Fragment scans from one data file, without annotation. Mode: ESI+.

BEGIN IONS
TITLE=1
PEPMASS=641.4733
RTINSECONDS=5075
641.4718 100
583.2590 1
369.0809 1
362.2335 1
361.2317 33
360.2180 2
359.2135 2
332.2299 1
281.2459 3
247.1435 1
112.0830 1
59.0493 1
46.0658 38
END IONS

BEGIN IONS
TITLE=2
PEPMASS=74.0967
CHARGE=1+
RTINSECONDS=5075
74.0951 16
46.0660 100
45.0587 7
44.0498 40
END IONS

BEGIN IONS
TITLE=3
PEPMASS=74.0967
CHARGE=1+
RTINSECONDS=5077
74.0969 15
46.0657 100
45.0574 12
44.0503 29
44.0256 6
END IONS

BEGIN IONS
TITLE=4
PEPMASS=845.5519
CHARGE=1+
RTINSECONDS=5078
845.5472 100
828.5573 4
827.6012 1
827.5516 1
787.4741 3
786.4738 21
785.4730 1
663.4771 1
662.4813 13
661.4768 2
184.0719 5
146.9789 2
86.0961 3
END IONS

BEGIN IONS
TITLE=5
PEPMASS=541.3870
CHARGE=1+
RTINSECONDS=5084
541.3861 26
521.1982 5
511.7771 6
488.4245 5
483.2466 5
470.4032 7
338.2346 5
321.2410 10
319.2241 51
279.2295 6
246.1534 14
245.2198 6
245.1498 100
243.1337 7
END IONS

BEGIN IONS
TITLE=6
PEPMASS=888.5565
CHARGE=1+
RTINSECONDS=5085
830.4967 4
829.4926 16
821.5499 15
820.5434 100
761.4694 7
705.5077 15
637.4760 5
184.0723 7
86.0975 4
END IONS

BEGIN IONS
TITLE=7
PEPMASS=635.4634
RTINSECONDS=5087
635.4607 100
603.4631 2
603.0098 2
589.4231 3
423.2787 3
356.2147 4
355.2136 30
345.7209 3
335.1614 2
245.2251 3
211.0646 2
199.0286 2
184.0717 13
60.0806 4
END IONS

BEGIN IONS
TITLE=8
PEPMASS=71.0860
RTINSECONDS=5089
56.1968 4
53.9403 26
43.0768 4
43.0560 65
42.9556 12
42.0343 17
41.2185 8
41.0393 100
END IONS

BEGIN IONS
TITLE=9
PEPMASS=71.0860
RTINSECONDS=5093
56.0510 100
42.2720 19
42.0345 71
41.0549 48
41.0397 56
40.9714 11
END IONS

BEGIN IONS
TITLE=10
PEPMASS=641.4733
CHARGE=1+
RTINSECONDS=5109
641.4713 100
444.3453 3
362.2302 5
361.2306 63
263.2328 2
46.0657 34
END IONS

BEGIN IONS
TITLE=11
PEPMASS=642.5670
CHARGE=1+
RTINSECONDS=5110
362.2357 4
361.2312 9
281.2460 10
263.2335 4
46.0658 100
END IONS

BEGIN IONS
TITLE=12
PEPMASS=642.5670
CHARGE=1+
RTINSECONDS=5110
362.2360 8
361.2311 4
281.2450 5
46.0660 100
END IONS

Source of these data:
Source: Homo sapiens
Instrument: 6545 Q-TOF LC/MS
Project: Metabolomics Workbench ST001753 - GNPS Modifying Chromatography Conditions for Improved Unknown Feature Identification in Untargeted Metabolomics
